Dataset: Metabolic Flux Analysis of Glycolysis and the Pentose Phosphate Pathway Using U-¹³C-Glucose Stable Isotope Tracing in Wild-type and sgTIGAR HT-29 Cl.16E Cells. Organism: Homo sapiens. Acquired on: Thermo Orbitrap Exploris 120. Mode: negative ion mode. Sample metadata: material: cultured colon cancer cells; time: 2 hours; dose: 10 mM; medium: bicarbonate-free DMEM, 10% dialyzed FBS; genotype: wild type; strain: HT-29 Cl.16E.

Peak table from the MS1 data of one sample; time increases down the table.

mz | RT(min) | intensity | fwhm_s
387.1174 | 5.99 | 5.4e5 | 3
851.2160 | 5.99 | 3.3e5 | 6
289.0331 | 5.99 | 2.3e5 | 2
118.0138 | 6.00 | 1.5e6 | 2
111.0088 | 6.00 | 1.4e6 | 2
137.0277 | 6.00 | 8.8e5 | 2
72.9931 | 6.00 | 7.8e5 | 6
73.0206 | 6.00 | 5.5e5 | 6
239.0166 | 6.00 | 4.8e5 | 4
169.0465 | 6.00 | 1.4e6 | 5
89.0244 | 6.00 | 1.1e6 | 3
122.9853 | 6.00 | 8.2e5 | 2
87.0087 | 6.00 | 4.5e5 | 8
792.2815 | 6.00 | 4.0e5 | 4
201.0710 | 6.00 | 3.8e5 | 4
119.0171 | 6.00 | 3.7e5 | 6
690.2165 | 6.00 | 2.7e5 | 5
194.0298 | 6.00 | 2.6e5 | 7
548.1908 | 6.00 | 2.5e5 | 4
179.0561 | 6.00 | 2.0e5 | 56
647.1713 | 6.00 | 1.9e5 | 4
74.0247 | 6.01 | 1.8e6 | 2
145.0619 | 6.01 | 1.5e6 | 2
202.0788 | 6.01 | 1.0e6 | 4
280.0356 | 6.01 | 9.3e5 | 6
203.0866 | 6.01 | 6.2e5 | 4
728.1711 | 6.01 | 3.5e5 | 7
1012.2996 | 6.01 | 2.9e5 | 4
205.0738 | 6.01 | 2.5e5 | 1
914.3227 | 6.01 | 2.0e5 | 3
813.2605 | 6.01 | 8.9e5 | 5
192.0617 | 6.01 | 2.9e5 | 2
73.0407 | 6.01 | 2.9e5 | 2
731.2568 | 6.01 | 2.4e5 | 4
791.2781 | 6.02 | 1.4e6 | 4
646.1678 | 6.02 | 8.4e5 | 5
408.0116 | 6.02 | 7.9e5 | 3
196.0365 | 6.02 | 6.4e5 | 4
829.2339 | 6.02 | 5.9e5 | 5
128.0353 | 6.02 | 5.8e5 | 3
197.0398 | 6.02 | 4.4e5 | 4
153.0306 | 6.02 | 2.6e5 | 2
159.0775 | 6.02 | 2.5e5 | 2
147.0299 | 6.02 | 1.9e5 | 9
118.0138 | 6.02 | 1.4e6 | 7
630.1939 | 6.02 | 1.2e6 | 6
185.0567 | 6.02 | 8.6e5 | 2
195.0331 | 6.02 | 5.4e5 | 8
974.3435 | 6.02 | 4.9e5 | 3
168.9893 | 6.02 | 4.3e5 | 8
425.1459 | 6.02 | 3.3e5 | 3
102.0561 | 6.02 | 2.0e5 | 31
209.0303 | 6.02 | 2.0e5 | 3
112.0517 | 6.02 | 1.2e6 | 3
132.0303 | 6.02 | 1.1e6 | 2
996.3259 | 6.03 | 3.4e5 | 4
134.0369 | 6.03 | 5.3e5 | 2
895.2629 | 6.03 | 1.9e5 | 6
112.0517 | 6.04 | 1.0e6 | 4
89.0244 | 6.04 | 9.0e5 | 7
137.0277 | 6.04 | 6.8e5 | 3
111.0088 | 6.04 | 1.4e6 | 4
88.0404 | 6.04 | 6.0e5 | 7
668.1504 | 6.04 | 3.0e5 | 7
175.0360 | 6.05 | 5.8e5 | 2
712.1972 | 6.05 | 4.6e5 | 7
246.0731 | 6.05 | 2.8e5 | 2
562.9725 | 6.05 | 2.2e5 | 3
135.0403 | 6.05 | 3.1e5 | 2
480.9820 | 6.05 | 2.7e5 | 4
933.2188 | 6.05 | 1.7e5 | 6
750.1530 | 6.06 | 2.9e5 | 8
71.0139 | 6.07 | 1.7e6 | 2
85.0043 | 6.07 | 2.3e5 | 45
137.0277 | 6.07 | 5.0e5 | 1
154.0622 | 6.08 | 3.4e5 | 7
529.1309 | 6.08 | 5.0e5 | 9
259.0224 | 6.09 | 1.3e6 | 4
134.0472 | 6.09 | 3.6e5 | 6
204.9883 | 6.09 | 2.2e5 | 11
551.1129 | 6.09 | 2.2e5 | 7
71.0139 | 6.10 | 1.4e6 | 5
489.9936 | 6.11 | 2.0e5 | 3
96.9601 | 6.11 | 2.2e5 | 2
168.9893 | 6.11 | 4.7e5 | 6
319.0436 | 6.12 | 3.0e5 | 2
203.0148 | 6.12 | 1.9e5 | 3
282.9577 | 6.12 | 1.7e5 | 4
195.0331 | 6.13 | 3.6e5 | 2
128.0354 | 6.13 | 3.0e5 | 4
134.8947 | 6.13 | 2.5e5 | 3
264.0392 | 6.13 | 2.2e5 | 3
349.0541 | 6.13 | 2.4e5 | 2
289.1154 | 6.14 | 2.1e5 | 2
175.0158 | 6.14 | 1.9e5 | 1
197.0398 | 6.15 | 9.3e5 | 2
113.0155 | 6.15 | 6.5e5 | 2
516.1067 | 6.15 | 5.9e5 | 2
236.9880 | 6.15 | 4.9e5 | 7
196.0365 | 6.15 | 1.4e6 | 1
197.0399 | 6.15 | 1.0e6 | 2
113.0155 | 6.15 | 7.6e5 | 1
173.0092 | 6.15 | 6.0e5 | 1
216.9093 | 6.15 | 5.6e5 | 1
116.0256 | 6.15 | 5.2e5 | 1
114.0189 | 6.15 | 3.7e5 | 1
98.9559 | 6.15 | 3.6e5 | 1
129.0194 | 6.15 | 2.6e5 | 2
439.0963 | 6.15 | 2.4e5 | 3
174.9374 | 6.16 | 8.9e5 | 1
196.8948 | 6.16 | 2.9e5 | 2
363.0099 | 6.16 | 2.8e5 | 1
275.0076 | 6.16 | 2.0e5 | 1
203.0230 | 6.16 | 2.1e5 | 2
216.9094 | 6.16 | 1.9e6 | 2
259.8394 | 6.16 | 1.4e6 | 1
377.9935 | 6.16 | 5.0e5 | 2
97.9595 | 6.16 | 4.9e5 | 2
295.8936 | 6.16 | 3.3e5 | 2
176.9169 | 6.16 | 3.1e5 | 1
617.8914 | 6.16 | 2.8e5 | 1
195.9269 | 6.16 | 2.2e5 | 1
497.9428 | 6.16 | 2.0e5 | 2
519.9241 | 6.16 | 1.9e5 | 2
196.8854 | 6.17 | 8.1e5 | 2
179.8826 | 6.17 | 7.3e5 | 2
134.8947 | 6.17 | 6.2e5 | 2
336.8590 | 6.17 | 3.3e5 | 1
456.8079 | 6.17 | 2.5e5 | 2
260.8733 | 6.17 | 2.0e5 | 3
118.9421 | 6.17 | 1.9e5 | 3
79.9573 | 6.17 | 1.9e5 | 2
393.0106 | 6.17 | 1.8e5 | 3
218.9052 | 6.17 | 1.8e5 | 2
174.9374 | 6.17 | 1.1e6 | 1
136.8917 | 6.17 | 2.1e5 | 4
588.0750 | 6.18 | 8.6e5 | 2
249.0382 | 6.18 | 6.3e5 | 2
599.1119 | 6.18 | 4.0e5 | 2
243.0180 | 6.18 | 3.9e5 | 2
252.9148 | 6.18 | 2.3e5 | 2
594.0951 | 6.18 | 1.3e6 | 2
112.0517 | 6.18 | 8.9e5 | 3
294.9935 | 6.18 | 7.2e5 | 3
200.9452 | 6.18 | 3.1e5 | 4
593.0918 | 6.18 | 2.6e5 | 2
297.0003 | 6.18 | 2.5e5 | 3
282.9483 | 6.18 | 1.9e5 | 4
137.0276 | 6.18 | 1.8e5 | 1
196.0365 | 6.19 | 1.3e6 | 1
197.0399 | 6.19 | 9.7e5 | 1
113.0155 | 6.19 | 7.1e5 | 1
146.0459 | 6.19 | 6.3e5 | 1
173.0092 | 6.19 | 5.5e5 | 1
115.0222 | 6.19 | 5.4e5 | 1
128.0354 | 6.19 | 3.8e5 | 19
114.0188 | 6.19 | 3.8e5 | 1
85.0295 | 6.19 | 2.4e5 | 1
175.0159 | 6.19 | 2.0e5 | 1
89.0244 | 6.19 | 4.1e5 | 4
136.0243 | 6.20 | 9.7e5 | 3
117.0104 | 6.20 | 8.1e5 | 2
71.0139 | 6.20 | 6.4e5 | 1
88.0404 | 6.20 | 2.3e5 | 4
141.0170 | 6.20 | 1.6e6 | 4
282.9577 | 6.20 | 2.2e5 | 2
134.8947 | 6.21 | 6.4e5 | 4
146.9660 | 6.21 | 2.8e5 | 1
134.0472 | 6.21 | 9.8e5 | 1
194.9058 | 6.21 | 7.9e5 | 3
71.0139 | 6.21 | 6.0e5 | 5
236.9880 | 6.21 | 5.5e5 | 3
112.0121 | 6.21 | 4.8e5 | 1
294.9934 | 6.21 | 1.8e5 | 1
196.0364 | 6.22 | 8.5e5 | 1
647.9156 | 6.22 | 2.6e5 | 10
241.0595 | 6.22 | 6.6e5 | 3
275.0078 | 6.22 | 2.3e5 | 3
631.9417 | 6.22 | 2.1e5 | 2
211.0013 | 6.23 | 4.5e5 | 2
313.9950 | 6.23 | 1.8e5 | 2
112.0517 | 6.23 | 8.7e5 | 6
711.0229 | 6.23 | 5.3e5 | 4
308.9782 | 6.23 | 3.5e5 | 2
539.4497 | 6.23 | 3.4e5 | 4
216.0180 | 6.23 | 2.4e5 | 2
1040.9721 | 6.23 | 2.2e5 | 5
716.0404 | 6.23 | 2.2e5 | 4
157.0357 | 6.23 | 1.9e5 | 5
596.0048 | 6.23 | 1.8e5 | 1
187.9957 | 6.24 | 9.5e5 | 2
521.9900 | 6.24 | 8.9e5 | 3
236.0234 | 6.24 | 8.1e5 | 2
614.9777 | 6.24 | 6.6e5 | 6
554.9566 | 6.24 | 4.6e5 | 6
264.9758 | 6.24 | 3.8e5 | 3
508.0118 | 6.24 | 3.4e5 | 4
712.1610 | 6.24 | 2.6e5 | 2
135.0441 | 6.24 | 2.5e5 | 1
689.0545 | 6.24 | 2.0e5 | 6
402.9950 | 6.24 | 1.9e5 | 5
508.9984 | 6.24 | 1.9e6 | 4
609.9609 | 6.24 | 1.8e6 | 5
510.0019 | 6.24 | 1.5e6 | 5
266.9824 | 6.24 | 8.6e5 | 4
795.4526 | 6.24 | 7.3e5 | 3
590.9892 | 6.24 | 7.2e5 | 3
792.4431 | 6.24 | 5.8e5 | 3
625.9346 | 6.24 | 5.7e5 | 6
533.4752 | 6.24 | 5.5e5 | 3
786.4725 | 6.24 | 4.2e5 | 4
264.9802 | 6.24 | 4.2e5 | 3
798.4601 | 6.24 | 3.6e5 | 3
296.8822 | 6.24 | 3.0e5 | 3
804.4329 | 6.24 | 2.4e5 | 4
218.0128 | 6.24 | 2.3e5 | 2
396.9166 | 6.24 | 2.3e5 | 3
158.9256 | 6.24 | 2.1e5 | 4
1048.4501 | 6.24 | 2.0e5 | 3
727.2113 | 6.24 | 1.8e5 | 2
561.9083 | 6.24 | 1.8e5 | 3
236.9923 | 6.24 | 1.8e5 | 1
314.9721 | 6.24 | 1.8e5 | 3
528.4583 | 6.25 | 1.8e6 | 3
202.0788 | 6.25 | 1.5e6 | 5
783.9644 | 6.25 | 1.1e6 | 4
781.4559 | 6.25 | 7.7e5 | 4
466.0021 | 6.25 | 7.6e5 | 4
565.9553 | 6.25 | 6.8e5 | 3
265.4819 | 6.25 | 4.6e5 | 3
278.8717 | 6.25 | 4.5e5 | 4
312.4638 | 6.25 | 4.0e5 | 3
304.4706 | 6.25 | 2.9e5 | 3
1039.9697 | 6.25 | 2.7e5 | 5
802.9395 | 6.25 | 2.3e5 | 2
612.9407 | 6.25 | 2.1e5 | 4
158.9391 | 6.25 | 1.9e5 | 3
408.0116 | 6.25 | 1.9e5 | 5
789.9820 | 6.25 | 1.8e5 | 2
591.9931 | 6.25 | 6.2e5 | 4
607.9244 | 6.25 | 5.7e5 | 3
522.4914 | 6.25 | 3.9e5 | 4
1034.9527 | 6.25 | 3.6e5 | 4
265.1479 | 6.25 | 3.4e5 | 4
805.9421 | 6.25 | 3.1e5 | 4
346.0558 | 6.25 | 3.1e5 | 5
395.9134 | 6.25 | 2.9e5 | 3
284.9782 | 6.25 | 2.7e5 | 4
669.9696 | 6.25 | 2.5e5 | 4
576.9462 | 6.25 | 2.4e5 | 2
550.9852 | 6.25 | 2.2e5 | 4
570.9720 | 6.25 | 2.1e5 | 3
274.9890 | 6.25 | 2.1e5 | 3
430.0355 | 6.25 | 2.0e5 | 2
429.0321 | 6.25 | 1.8e5 | 5
343.0371 | 6.25 | 1.8e5 | 4
520.4832 | 6.25 | 1.2e6 | 3
203.0866 | 6.25 | 1.1e6 | 4
196.0365 | 6.25 | 9.2e5 | 2
202.0263 | 6.25 | 9.0e5 | 5
794.9519 | 6.25 | 6.8e5 | 4
545.9684 | 6.25 | 5.8e5 | 4
538.9483 | 6.25 | 5.2e5 | 4
345.0088 | 6.25 | 4.3e5 | 6
562.9059 | 6.25 | 3.8e5 | 6
550.9418 | 6.25 | 3.4e5 | 5
539.9489 | 6.25 | 3.1e5 | 3
471.0187 | 6.25 | 3.0e5 | 3
630.9514 | 6.25 | 2.9e5 | 5
260.8607 | 6.25 | 2.6e5 | 3
447.9915 | 6.25 | 2.6e5 | 3
120.0316 | 6.25 | 2.5e5 | 170
272.4805 | 6.25 | 2.0e5 | 3
546.9357 | 6.25 | 1.9e5 | 3
547.9435 | 6.25 | 1.7e5 | 4
264.4740 | 6.26 | 1.9e6 | 4
195.0331 | 6.26 | 7.7e5 | 3
541.4568 | 6.26 | 4.2e5 | 4
603.9566 | 6.26 | 2.8e5 | 6
793.9439 | 6.26 | 2.6e5 | 3
197.0398 | 6.26 | 6.8e5 | 4
797.4593 | 6.26 | 3.7e5 | 3
433.0453 | 6.26 | 2.1e5 | 5
217.0030 | 6.27 | 1.6e6 | 8
549.9398 | 6.27 | 1.0e6 | 6
135.0443 | 6.27 | 2.2e5 | 2
691.9646 | 6.27 | 2.1e5 | 10
203.0822 | 6.27 | 2.0e5 | 6
428.0275 | 6.27 | 1.9e5 | 5
168.9894 | 6.27 | 4.3e5 | 12
506.0117 | 6.27 | 2.9e5 | 2
534.9719 | 6.27 | 2.4e5 | 4
814.4300 | 6.28 | 1.9e5 | 4
235.9737 | 6.28 | 2.4e5 | 7
89.0244 | 6.29 | 4.2e5 | 20
615.9805 | 6.29 | 2.3e5 | 5
112.0121 | 6.29 | 6.8e5 | 5
196.8948 | 6.29 | 5.9e5 | 3
817.4366 | 6.29 | 1.9e5 | 5
543.9444 | 6.30 | 1.8e5 | 9
195.0331 | 6.30 | 1.0e6 | 8
532.9872 | 6.30 | 8.7e5 | 10
538.9559 | 6.30 | 1.9e5 | 4
196.0365 | 6.30 | 1.1e6 | 9
197.0399 | 6.31 | 8.9e5 | 8
113.0155 | 6.31 | 7.2e5 | 7
173.0092 | 6.31 | 5.5e5 | 10
115.0222 | 6.31 | 4.8e5 | 12
116.0256 | 6.31 | 4.8e5 | 7
194.0297 | 6.31 | 4.6e5 | 2
114.0188 | 6.31 | 3.7e5 | 12
476.5194 | 6.31 | 2.8e5 | 2
129.0194 | 6.31 | 2.6e5 | 12
429.0938 | 6.31 | 2.5e5 | 4
113.0357 | 6.32 | 3.1e5 | 3
304.0609 | 6.32 | 1.9e5 | 4
247.0572 | 6.32 | 7.4e5 | 3
261.0113 | 6.32 | 1.9e5 | 2
320.0559 | 6.32 | 1.8e5 | 2
254.9912 | 6.33 | 1.1e6 | 2
447.0626 | 6.33 | 8.6e5 | 4
112.0517 | 6.33 | 8.4e5 | 6
85.0295 | 6.33 | 2.7e5 | 10
554.9691 | 6.33 | 2.5e5 | 8
272.0889 | 6.33 | 2.0e5 | 7
437.9916 | 6.33 | 1.9e5 | 2
185.0568 | 6.33 | 1.8e5 | 3
386.0333 | 6.33 | 1.9e6 | 2
168.0431 | 6.33 | 6.3e5 | 7
469.0446 | 6.33 | 3.0e5 | 4
132.0303 | 6.33 | 2.0e5 | 3
113.0155 | 6.34 | 6.8e5 | 3
78.9590 | 6.35 | 1.5e6 | 2
549.9525 | 6.35 | 5.9e5 | 8
194.9058 | 6.35 | 9.5e5 | 6
288.9497 | 6.35 | 3.3e5 | 7
294.9934 | 6.35 | 3.2e5 | 6
175.0159 | 6.35 | 1.9e5 | 10
141.0170 | 6.36 | 1.6e6 | 2
187.9957 | 6.36 | 3.4e5 | 4
650.1556 | 6.36 | 1.8e5 | 3
303.0834 | 6.36 | 1.1e6 | 4
134.8947 | 6.37 | 3.8e5 | 5
78.9590 | 6.38 | 1.1e6 | 2
88.9880 | 6.38 | 7.2e5 | 8
317.0991 | 6.38 | 5.8e5 | 3
236.9880 | 6.38 | 3.9e5 | 8
171.9106 | 6.38 | 3.5e5 | 5
134.8947 | 6.39 | 4.5e5 | 1
275.0885 | 6.40 | 4.7e5 | 3
243.0622 | 6.40 | 2.0e5 | 5
115.0037 | 6.40 | 1.5e6 | 4
376.0432 | 6.40 | 4.4e5 | 2
135.0210 | 6.41 | 9.8e5 | 14
271.0572 | 6.41 | 6.8e5 | 4
398.0253 | 6.41 | 2.2e5 | 2
141.0170 | 6.41 | 1.7e6 | 3
134.8947 | 6.42 | 5.1e5 | 2
136.8917 | 6.42 | 1.8e5 | 15
402.0109 | 6.43 | 1.1e6 | 4
423.9929 | 6.43 | 1.8e5 | 3
194.9059 | 6.43 | 1.6e6 | 11
610.0900 | 6.43 | 7.4e5 | 3
272.8832 | 6.44 | 2.5e5 | 12
615.1068 | 6.44 | 3.1e5 | 3
134.8947 | 6.44 | 5.1e5 | 2
117.0104 | 6.45 | 2.6e5 | 1
195.9058 | 6.45 | 2.8e5 | 12
141.0170 | 6.46 | 1.8e6 | 2
117.0104 | 6.47 | 2.4e5 | 1
88.9880 | 6.47 | 3.4e5 | 6
112.0517 | 6.48 | 7.1e5 | 4
620.0202 | 6.48 | 1.2e6 | 3
764.0502 | 6.48 | 8.5e5 | 3
78.9590 | 6.48 | 6.3e5 | 2
747.0852 | 6.48 | 2.3e5 | 3
663.9842 | 6.48 | 2.0e5 | 3
191.0197 | 6.49 | 1.7e6 | 4
193.0264 | 6.49 | 1.3e6 | 4
141.0170 | 6.49 | 1.9e6 | 2
336.0508 | 6.49 | 2.6e5 | 3
272.0889 | 6.49 | 2.4e5 | 3
112.0517 | 6.50 | 6.5e5 | 1
143.9915 | 6.50 | 2.7e5 | 7
305.0231 | 6.50 | 2.1e5 | 9
364.9607 | 6.50 | 1.7e5 | 10
116.9725 | 6.51 | 1.8e5 | 11
146.9660 | 6.51 | 1.0e6 | 7
282.9577 | 6.52 | 2.6e5 | 12
116.9286 | 6.52 | 7.3e5 | 13
78.9590 | 6.53 | 6.7e5 | 2
115.0222 | 6.54 | 5.0e5 | 1
111.0200 | 6.54 | 3.8e5 | 1
87.0087 | 6.54 | 7.5e5 | 1
175.0158 | 6.54 | 7.3e5 | 1
78.9590 | 6.55 | 9.7e5 | 1
177.0225 | 6.55 | 2.3e5 | 1
548.9075 | 6.55 | 3.1e5 | 3
114.0188 | 6.56 | 1.6e6 | 2
115.0222 | 6.56 | 1.3e6 | 1
